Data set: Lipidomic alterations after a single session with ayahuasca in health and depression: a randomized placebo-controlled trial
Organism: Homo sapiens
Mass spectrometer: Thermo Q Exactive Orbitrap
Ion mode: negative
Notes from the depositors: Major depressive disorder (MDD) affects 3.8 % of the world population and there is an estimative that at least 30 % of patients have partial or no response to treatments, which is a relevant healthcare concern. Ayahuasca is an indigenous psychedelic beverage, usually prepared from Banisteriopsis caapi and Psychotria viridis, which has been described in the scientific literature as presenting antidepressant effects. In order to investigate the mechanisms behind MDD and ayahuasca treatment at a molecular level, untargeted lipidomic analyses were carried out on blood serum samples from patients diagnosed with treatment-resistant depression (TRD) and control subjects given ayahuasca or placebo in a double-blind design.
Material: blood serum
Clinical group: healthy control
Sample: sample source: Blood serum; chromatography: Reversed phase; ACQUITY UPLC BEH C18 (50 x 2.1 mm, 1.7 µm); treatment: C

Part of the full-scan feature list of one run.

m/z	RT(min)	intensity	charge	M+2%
375.8941	2.45	2.0e5	-	-
300.9121	2.46	9.1e4	-	-
274.9718	2.47	3.4e5	-	-
349.2051	2.49	1.6e5	-	-
434.8613	2.50	4.5e5	-	-
335.2204	2.50	2.1e5	-	-
141.0114	2.51	3.2e5	-	-
352.9488	2.51	1.2e5	-	-
186.1136	2.51	7.8e4	-	-
316.9246	2.52	1.3e5	-	-
146.9729	2.53	1.1e5	-	-
470.2791	2.55	9.0e4	-	-
235.9210	2.55	8.3e4	-	-
258.9163	2.57	7.9e4	-	-
172.9501	2.60	7.8e4	-	-
141.0113	2.62	2.8e5	-	-
221.0666	2.62	2.5e5	-	-
141.0628	2.62	1.2e5	-	-
376.8912	2.62	1.1e5	-	-
142.9098	2.62	9.2e4	-	-
654.8081	2.63	1.0e5	-	-
294.8883	2.65	2.7e5	-	-
141.0920	2.65	8.1e4	-	-
125.9001	2.66	1.1e5	-	-
467.2862	2.66	8.4e4	-	-
385.2359	2.67	1.5e5	-	-
467.3123	2.68	1.6e5	-	-
512.8384	2.70	1.4e5	-	-
234.9288	2.72	1.2e5	-	-
146.9719	2.75	1.2e5	-	-
112.0016	2.75	9.9e4	-	-
293.9455	2.77	9.1e4	-	-
372.8652	2.81	1.5e5	-	-
534.8204	2.81	1.1e5	-	-
274.8796	2.82	8.1e4	-	-
435.8609	2.83	1.2e5	-	-
332.8839	2.85	1.2e5	-	-
235.9209	2.85	9.3e4	-	-
145.0870	2.86	8.8e4	-	-
140.9719	2.87	1.4e5	-	-
125.9002	2.89	9.9e4	-	-
294.9426	2.91	8.0e4	-	-
233.9783	2.92	1.4e5	-	-
141.0115	2.93	2.7e5	-	-
430.8356	2.93	1.7e5	-	-
508.8127	2.93	1.3e5	-	-
312.8989	2.94	3.0e5	-	-
242.2207	2.94	2.1e5	-	-
293.8911	2.96	3.6e5	-	-
494.8281	2.96	1.2e5	-	-
235.9209	2.96	7.9e4	-	-
311.9016	2.97	4.0e5	-	-
572.8053	2.97	1.6e5	-	-
392.9064	2.98	3.7e5	-	-
470.8281	2.98	9.5e4	-	-
375.2209	2.99	3.9e5	1	-
371.8683	3.01	2.2e5	-	-
141.0618	3.02	1.3e5	-	-
452.2944	3.02	9.6e4	-	-
574.8032	3.02	7.7e4	-	-
452.8727	3.03	9.3e4	-	-
524.2783	3.04	2.3e5	1	-
129.0194	3.04	1.1e5	-	-
146.9720	3.08	1.3e5	-	-
448.8461	3.09	1.1e5	-	-
436.8583	3.09	9.6e4	-	-
146.9612	3.10	1.3e5	-	-
286.9508	3.10	8.5e4	-	-
157.0505	3.12	7.9e4	-	-
301.2173	3.14	1.6e5	-	-
234.9758	3.14	1.1e5	-	-
476.2787	3.15	7.8e4	-	-
141.0112	3.17	2.5e5	-	-
141.0627	3.17	1.1e5	-	-
406.9361	3.17	9.0e4	-	-
358.9515	3.17	8.8e4	-	-
366.8859	3.18	3.5e5	-	-
329.2486	3.18	1.9e5	1	-
433.9551	3.18	1.6e5	-	-
393.9042	3.19	2.0e5	-	-
146.9598	3.20	1.3e5	-	-
216.9888	3.22	1.2e5	-	-
141.0607	3.24	1.3e5	-	-
500.2783	3.25	3.5e5	1	-
614.9843	3.25	1.6e5	-	-
224.9929	3.25	1.4e5	-	-
412.9502	3.25	1.1e5	-	-
194.9281	3.25	9.9e4	-	-
123.0564	3.25	8.8e4	-	-
117.0558	3.25	8.1e4	-	-
327.1808	3.25	8.0e4	-	-
412.8950	3.27	1.8e5	-	-
216.9887	3.27	1.6e5	-	-
301.0106	3.27	1.0e5	-	-
467.3126	3.29	1.7e5	-	-
140.9723	3.29	1.5e5	-	-
248.0800	3.29	1.0e5	-	-
300.0095	3.30	4.8e5	-	-
188.9719	3.30	7.7e4	-	-
203.9827	3.31	1.4e5	-	-
490.8731	3.31	1.0e5	-	-
140.9863	3.31	9.7e4	-	-
294.9425	3.31	7.7e4	-	-
538.9983	3.34	2.0e5	-	-
256.9194	3.34	1.6e5	-	-
217.0118	3.35	3.9e5	-	-
219.9991	3.35	1.1e5	-	-
444.8637	3.35	8.1e4	-	-
300.0806	3.35	7.9e4	-	-
229.0448	3.35	7.7e4	-	-
330.9470	3.36	1.4e5	-	-
265.1479	3.36	1.0e5	-	-
217.0202	3.36	9.7e4	-	-
469.8854	3.38	3.1e5	1	-
267.2331	3.38	2.7e5	-	-
390.9138	3.38	2.2e5	-	-
125.9001	3.38	1.5e5	-	-
382.0126	3.38	1.3e5	-	-
279.0392	3.38	8.2e4	-	-
216.9942	3.39	4.3e5	-	-
287.9115	3.39	3.5e5	-	-
285.0261	3.39	3.2e5	-	-
209.9341	3.39	2.5e5	-	-
216.9887	3.39	1.8e5	-	-
344.0385	3.39	1.7e5	-	-
216.9851	3.39	1.2e5	-	-
211.9313	3.39	1.1e5	-	-
227.1291	3.39	8.5e4	-	-
346.8786	3.40	4.5e5	1	-
441.0178	3.40	3.9e5	-	-
217.0903	3.40	2.0e5	-	-
442.8666	3.40	1.7e5	-	-
380.0050	3.40	1.6e5	-	-
270.8986	3.40	1.5e5	-	-
547.8628	3.40	1.1e5	-	-
543.2842	3.40	1.0e5	-	-
189.9795	3.40	9.1e4	-	-
136.9360	3.40	8.3e4	-	-
414.8728	3.40	8.1e4	-	-
309.0320	3.40	7.8e4	-	-
343.0371	3.41	3.8e5	-	-
314.9156	3.41	3.0e5	-	-
174.9924	3.41	2.9e5	-	-
344.9990	3.41	2.3e5	-	-
217.0171	3.41	2.0e5	-	-
517.0036	3.41	2.0e5	1	-
336.9517	3.41	1.9e5	-	-
176.9809	3.41	1.9e5	-	-
189.0073	3.41	1.7e5	-	-
599.0068	3.41	1.3e5	-	-
315.9158	3.41	1.2e5	-	-
477.9865	3.41	1.1e5	-	-
395.9824	3.41	9.3e4	-	-
178.9782	3.41	8.5e4	-	-
452.8589	3.41	8.0e4	-	-
418.9545	3.41	7.8e4	-	-
255.9487	3.42	4.4e5	-	-
379.0037	3.42	3.6e5	-	-
400.9982	3.42	2.4e5	-	-
216.9178	3.42	2.0e5	-	-
392.8926	3.42	1.5e5	-	-
396.9819	3.42	1.3e5	-	-
442.9796	3.42	1.2e5	-	-
468.8367	3.42	1.0e5	-	-
184.0102	3.42	9.6e4	-	-
416.9741	3.42	8.9e4	-	-
550.8398	3.42	8.5e4	-	-
255.1239	3.42	7.9e4	-	-
217.0139	3.44	4.9e5	-	-
318.9950	3.44	3.3e5	-	-
365.0315	3.44	2.9e5	1	-
360.9767	3.44	2.9e5	-	-
532.9815	3.44	2.5e5	-	-
365.8886	3.44	1.7e5	-	-
201.0353	3.44	1.6e5	-	-
428.9148	3.44	1.5e5	-	-
125.9000	3.44	1.4e5	-	-
452.2943	3.44	7.6e4	-	-
284.0300	3.45	3.9e5	-	-
256.9459	3.45	3.9e5	-	-
394.9813	3.45	3.7e5	-	-
476.2782	3.45	3.6e5	1	-
156.9984	3.45	3.2e5	-	-
476.9846	3.45	2.9e5	-	-
373.8976	3.45	2.9e5	-	-
194.9557	3.45	2.2e5	-	-
269.0132	3.45	2.1e5	-	-
157.0356	3.45	1.6e5	-	-
378.9850	3.45	1.4e5	-	-
451.8753	3.45	1.4e5	-	-
568.9482	3.45	1.3e5	-	-
222.9765	3.45	1.2e5	-	-
452.8737	3.45	9.6e4	-	-
412.9375	3.45	8.5e4	-	-
201.0381	3.45	8.4e4	-	-
206.9804	3.45	8.3e4	-	-
286.9510	3.45	8.2e4	-	-
501.0264	3.45	7.8e4	-	-
218.9992	3.46	4.7e5	-	-
314.9804	3.46	1.8e5	-	-
